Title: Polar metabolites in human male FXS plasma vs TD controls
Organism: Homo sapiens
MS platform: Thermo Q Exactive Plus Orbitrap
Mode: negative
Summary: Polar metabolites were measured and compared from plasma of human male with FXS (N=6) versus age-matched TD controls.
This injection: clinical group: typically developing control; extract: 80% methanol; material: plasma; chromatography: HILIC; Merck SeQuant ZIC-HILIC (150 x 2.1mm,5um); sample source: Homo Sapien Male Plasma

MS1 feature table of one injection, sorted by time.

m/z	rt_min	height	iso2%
93.045	3.01	7.2e4	-
352.016	3.01	1.1e5	-
192.981	3.03	7.9e5	-
134.060	3.03	1.6e5	-
115.014	3.03	1.5e5	-
97.065	3.03	1.3e5	-
361.070	3.03	1.1e5	-
154.983	3.03	9.4e4	-
106.048	3.03	9.1e4	-
137.071	3.03	8.4e4	-
84.019	3.03	8.1e4	-
94.040	3.03	7.8e4	-
219.088	3.03	6.9e4	-
141.029	3.03	6.8e4	-
188.035	3.06	1.4e5	-
206.046	3.06	1.2e5	-
145.061	3.06	8.9e4	-
144.045	3.08	1.2e5	-
79.956	3.10	3.6e5	-
148.014	3.10	1.8e5	-
220.101	3.10	6.7e4	-
107.060	3.10	6.6e4	-
203.997	3.13	3.2e5	-
115.029	3.13	1.1e5	-
131.043	3.13	9.2e4	-
308.978	3.13	8.5e4	-
119.043	3.13	8.5e4	-
150.055	3.13	6.5e4	-
121.028	3.15	2.8e5	-
326.188	3.15	2.0e5	-
129.031	3.15	1.5e5	-
182.963	3.15	7.8e4	-
386.955	3.15	7.5e4	-
189.041	3.15	7.4e4	-
132.867	3.15	6.7e4	-
117.045	3.18	9.1e4	-
249.089	3.18	8.7e4	-
156.066	3.18	7.2e4	-
86.939	3.20	3.2e5	-
359.081	3.20	8.9e4	-
158.081	3.20	7.0e4	-
130.929	3.22	6.4e5	-
106.980	3.22	4.5e5	-
118.058	3.22	1.2e5	-
130.050	3.22	8.9e4	-
188.002	3.25	2.0e5	-
188.071	3.27	2.2e5	-
176.082	3.27	1.4e5	-
199.073	3.27	1.2e5	-
137.046	3.27	1.0e5	-
123.901	3.27	9.4e4	-
259.512	3.27	8.7e4	-
218.104	3.27	8.4e4	-
84.027	3.27	8.1e4	-
79.029	3.27	7.6e4	-
190.061	3.27	7.6e4	-
220.084	3.27	6.8e4	-
183.138	3.30	1.1e5	-
154.983	3.30	8.1e4	-
541.266	3.32	1.6e5	-
149.986	3.32	1.2e5	-
164.034	3.32	7.6e4	-
168.049	3.32	7.4e4	-
111.044	3.32	6.8e4	-
105.018	3.32	6.5e4	-
312.172	3.35	1.9e5	-
253.145	3.35	7.0e4	-
202.050	3.37	4.5e5	-
259.010	3.37	4.2e5	-
176.038	3.37	2.9e5	-
218.996	3.37	1.5e5	-
186.113	3.37	1.3e5	-
151.050	3.39	7.8e5	-
90.026	3.39	7.2e4	-
199.018	3.42	9.5e4	-
154.086	3.42	7.3e4	-
170.081	3.42	6.9e4	-
116.927	3.44	7.3e5	-
183.066	3.44	3.9e5	-
155.035	3.44	1.9e5	-
95.013	3.44	9.7e4	-
294.179	3.44	8.8e4	-
153.066	3.44	7.4e4	-
197.083	3.44	7.3e4	-
125.071	3.44	7.1e4	-
131.043	3.44	7.0e4	-
238.108	3.46	1.8e5	-
104.024	3.46	1.2e5	-
240.096	3.46	1.0e5	-
79.029	3.46	9.0e4	-
180.077	3.46	8.1e4	-
197.057	3.46	7.9e4	-
123.030	3.46	6.9e4	-
220.976	3.49	6.8e5	-
233.012	3.49	2.3e5	-
174.022	3.49	1.5e5	-
272.883	3.49	1.0e5	-
170.046	3.49	1.0e5	-
137.046	3.49	9.5e4	-
126.055	3.49	9.2e4	-
144.019	3.49	9.0e4	-
126.030	3.49	8.6e4	-
189.041	3.49	8.3e4	-
103.998	3.49	7.7e4	-
106.044	3.49	6.8e4	-
154.061	3.49	6.5e4	-
144.066	3.51	8.9e4	-
219.088	3.51	8.4e4	-
92.032	3.51	8.0e4	-
190.061	3.51	7.0e4	-
106.048	3.51	6.9e4	-
192.077	3.51	6.8e4	-
201.089	3.54	7.3e4	-
214.109	3.54	6.8e4	-
217.084	3.54	6.5e4	-
239.092	3.56	7.4e5	-
220.101	3.56	6.9e4	-
87.044	3.58	3.4e5	-
203.997	3.58	1.0e5	-
143.070	3.58	7.9e4	-
148.039	3.58	7.3e4	-
413.164	3.59	6.6e4	-
84.027	3.61	1.2e5	-
151.006	3.61	8.7e4	-
119.043	3.61	8.5e4	-
227.997	3.61	7.1e4	-
137.035	3.63	6.3e5	-
121.059	3.63	7.7e4	-
187.098	3.63	7.3e4	-
207.088	3.63	6.6e4	-
93.044	3.66	1.7e5	-
178.073	3.66	8.1e4	-
138.055	3.66	7.4e4	-
133.991	3.68	6.9e5	-
115.014	3.68	1.6e5	-
190.062	3.68	7.6e4	-
139.014	3.68	7.6e4	-
178.025	3.68	7.0e4	-
195.102	3.68	6.9e4	-
283.083	3.68	6.9e4	-
132.039	3.70	1.1e5	-
124.014	3.70	9.8e4	-
197.083	3.70	9.3e4	-
298.157	3.70	9.1e4	-
174.041	3.70	8.6e4	-
80.964	3.73	8.2e5	-
177.022	3.73	5.8e5	-
197.067	3.73	3.7e5	-
168.049	3.73	6.8e4	-
79.956	3.75	2.1e5	-
227.105	3.78	1.4e5	-
158.081	3.80	8.4e4	-
197.093	3.80	7.1e4	-
206.046	3.80	6.9e4	-
195.052	3.82	5.3e5	-
144.029	3.82	1.4e5	-
127.039	3.82	7.8e4	-
213.001	3.82	7.0e4	-
170.081	3.82	6.5e4	-
155.070	3.85	1.2e5	-
115.029	3.85	1.1e5	-
218.104	3.85	1.0e5	-
165.066	3.85	7.7e4	-
226.084	3.85	6.8e4	-
135.970	3.87	3.0e5	-
257.078	3.87	1.0e5	-
74.989	3.87	6.6e4	-
136.990	3.90	2.1e5	-
378.032	3.90	1.1e5	-
154.983	3.90	7.8e4	-
164.034	3.90	7.4e4	-
167.045	3.92	9.8e4	-
165.041	3.94	5.4e5	-
107.049	3.97	1.3e5	-
179.034	3.99	3.7e5	-
241.144	3.99	1.1e5	-
100.998	4.02	1.5e5	-
218.068	4.02	9.0e4	-
174.041	4.02	7.8e4	-
121.059	4.02	7.8e4	-
122.054	4.02	7.1e4	-
187.097	4.02	6.7e4	-
153.018	4.04	1.1e5	-
197.083	4.04	1.0e5	-
154.061	4.04	9.2e4	-
186.041	4.04	9.1e4	-
99.044	4.04	9.1e4	-
219.088	4.04	8.2e4	-
190.061	4.04	8.0e4	-
106.036	4.04	7.2e4	-
168.049	4.09	9.1e4	-
206.046	4.11	6.7e4	-
227.997	4.14	3.5e5	-
233.924	4.14	1.9e5	-
174.961	4.14	9.9e4	-
208.061	4.14	9.0e4	-
135.038	4.14	7.3e4	-
411.090	4.14	6.6e4	-
200.002	4.16	8.3e4	-
153.066	4.16	6.5e4	-
225.089	4.18	4.4e5	-
241.084	4.18	1.9e5	-
229.084	4.18	1.6e5	-
158.054	4.18	1.3e5	-
223.073	4.18	1.3e5	-
115.014	4.18	1.2e5	-
147.055	4.18	1.2e5	-
253.084	4.18	1.1e5	-
160.070	4.18	1.0e5	-
84.027	4.18	9.5e4	-
123.066	4.18	8.7e4	-
174.041	4.18	8.5e4	-
105.018	4.18	8.0e4	-
226.084	4.18	7.9e4	-
211.061	4.18	7.5e4	-
168.041	4.18	7.3e4	-
240.100	4.18	7.1e4	-
268.095	4.18	6.8e4	-
152.082	4.18	6.7e4	-
195.067	4.18	6.6e4	-
485.134	4.21	6.8e4	-
220.101	4.23	3.0e5	-
88.011	4.23	2.1e5	-
89.013	4.23	1.2e5	-
140.034	4.23	1.0e5	-
389.092	4.23	8.7e4	-
94.971	4.26	2.5e5	-
286.912	4.26	1.5e5	-
139.003	4.26	1.0e5	-
154.086	4.26	7.9e4	-
305.978	4.26	1.4e5	-
92.974	4.28	6.7e5	-
207.087	4.28	1.8e5	-
141.066	4.28	1.1e5	-
96.044	4.28	9.3e4	-
122.054	4.28	8.5e4	-
244.120	4.28	7.5e4	-
313.931	4.28	8.0e4	-
132.011	4.30	4.2e5	-
234.921	4.30	1.4e5	-
136.998	4.30	1.3e5	-
189.033	4.30	1.1e5	-
303.072	4.31	1.1e5	-
108.019	4.33	7.8e5	-
110.035	4.33	7.7e5	-
175.062	4.33	7.4e5	-
95.024	4.33	6.1e5	-
114.018	4.33	5.6e5	-
173.082	4.33	5.2e5	-
125.034	4.33	5.2e5	-
76.003	4.33	4.9e5	-
138.066	4.33	4.8e5	-
94.003	4.33	4.3e5	-
150.030	4.33	3.5e5	-
123.019	4.33	3.5e5	-
111.055	4.33	3.1e5	-
138.030	4.33	3.1e5	-
96.008	4.33	3.1e5	-
165.077	4.33	3.0e5	-
162.078	4.33	3.0e5	-
135.066	4.33	2.9e5	-
166.061	4.33	2.7e5	-
132.019	4.33	2.7e5	-
94.029	4.33	2.6e5	-
97.003	4.33	2.6e5	-
115.014	4.33	2.5e5	-
176.057	4.33	2.2e5	-
104.024	4.33	2.1e5	-
193.072	4.33	2.1e5	-
140.045	4.33	2.1e5	-
151.061	4.33	2.0e5	-
98.035	4.33	1.9e5	-
137.046	4.33	1.6e5	-
79.029	4.33	1.6e5	-
100.003	4.33	1.6e5	-
232.084	4.33	1.5e5	-
115.050	4.33	1.5e5	-
224.094	4.33	1.5e5	-
155.045	4.33	1.4e5	-
189.041	4.33	1.4e5	-
167.057	4.33	1.4e5	-
117.045	4.33	1.2e5	-
136.014	4.33	1.2e5	-
123.030	4.33	1.2e5	-
137.071	4.33	1.2e5	-
84.019	4.33	1.2e5	-
174.041	4.33	1.2e5	-
217.073	4.33	1.1e5	-
125.071	4.33	1.0e5	-
266.116	4.33	1.0e5	-
165.066	4.33	9.7e4	-
220.084	4.33	9.5e4	-
293.891	4.33	9.4e4	-
264.100	4.33	9.4e4	-
160.070	4.33	9.3e4	-
227.068	4.33	9.2e4	-
257.116	4.33	9.0e4	-
170.081	4.33	8.8e4	-
231.100	4.33	8.7e4	-
126.030	4.33	8.7e4	-
139.014	4.33	8.6e4	-
282.111	4.33	8.4e4	-
127.014	4.33	8.0e4	-
242.068	4.33	7.9e4	-
222.078	4.33	7.7e4	-
167.001	4.33	7.7e4	-
215.057	4.33	7.6e4	-
238.084	4.33	7.5e4	-
281.116	4.33	6.9e4	-
278.116	4.33	6.9e4	-
107.060	4.33	6.8e4	-
94.040	4.35	1.3e5	-
370.869	4.35	9.0e4	-
162.041	4.35	8.3e4	-
288.909	4.35	8.3e4	-
187.098	4.35	8.1e4	-
150.055	4.35	6.7e4	-
192.077	4.38	8.5e4	-
134.972	4.38	8.3e4	-
292.892	4.40	4.7e5	-
210.931	4.40	1.3e5	-
124.014	4.40	1.0e5	-
166.050	4.40	8.9e4	-
472.973	4.40	8.7e4	-
141.029	4.40	8.5e4	-
73.016	4.40	7.4e4	-
218.103	4.42	4.0e5	-
310.902	4.42	3.1e5	-
208.934	4.42	2.8e5	-
180.041	4.42	2.6e5	-
258.008	4.42	2.3e5	-
221.030	4.42	2.2e5	-
110.957	4.42	1.7e5	-
103.998	4.42	9.3e4	-
197.082	4.42	8.9e4	-
227.129	4.42	8.7e4	-
127.039	4.42	8.3e4	-
165.018	4.42	7.2e4	-
131.060	4.45	1.1e5	-
224.056	4.45	8.2e4	-
187.081	4.45	7.5e4	-
130.065	4.47	1.0e5	-
144.045	4.50	6.5e4	-
188.986	4.52	2.7e5	-
256.919	4.52	9.4e4	-
95.013	4.52	7.8e4	-
94.992	4.52	7.6e4	-
208.976	4.52	7.2e4	-
225.063	4.54	5.6e5	-
100.998	4.54	9.8e4	-
334.897	4.54	9.2e4	-
187.006	4.57	5.8e5	-
172.991	4.57	5.4e5	-
113.034	4.57	2.0e5	-
123.901	4.57	1.5e5	-
149.082	4.57	1.0e5	-
248.582	4.57	9.8e4	-
218.996	4.57	8.8e4	-
139.014	4.57	7.0e4	-
134.071	4.59	3.4e5	-
164.046	4.59	3.3e5	-
108.055	4.59	3.2e5	-
212.094	4.59	3.0e5	-
120.019	4.59	3.0e5	-
135.055	4.59	2.9e5	-
161.082	4.59	2.8e5	-
201.078	4.59	2.8e5	-
188.057	4.59	2.6e5	-
200.057	4.59	2.6e5	-
191.057	4.59	2.4e5	-
174.066	4.59	2.4e5	-
176.046	4.59	1.6e5	-
149.035	4.59	1.3e5	-
218.068	4.59	1.2e5	-
144.019	4.59	1.1e5	-
123.030	4.59	1.1e5	-
178.073	4.59	1.0e5	-
93.045	4.59	9.8e4	-
95.060	4.59	9.3e4	-
190.062	4.59	8.9e4	-
215.057	4.59	7.5e4	-
164.065	4.59	7.4e4	-
139.061	4.59	7.0e4	-
168.040	4.59	6.7e4	-
175.062	4.62	7.1e5	-
189.077	4.62	6.2e5	-
144.056	4.62	6.1e5	-
172.062	4.62	6.0e5	-
198.078	4.62	6.0e5	-
202.073	4.62	5.6e5	-
213.089	4.62	5.5e5	-
177.077	4.62	5.3e5	-
160.051	4.62	4.9e5	-
187.062	4.62	4.8e5	-
119.024	4.62	4.7e5	-
146.035	4.62	4.5e5	-
184.062	4.62	4.1e5	-
133.040	4.62	3.9e5	-
158.046	4.62	3.8e5	-
116.024	4.62	3.8e5	-
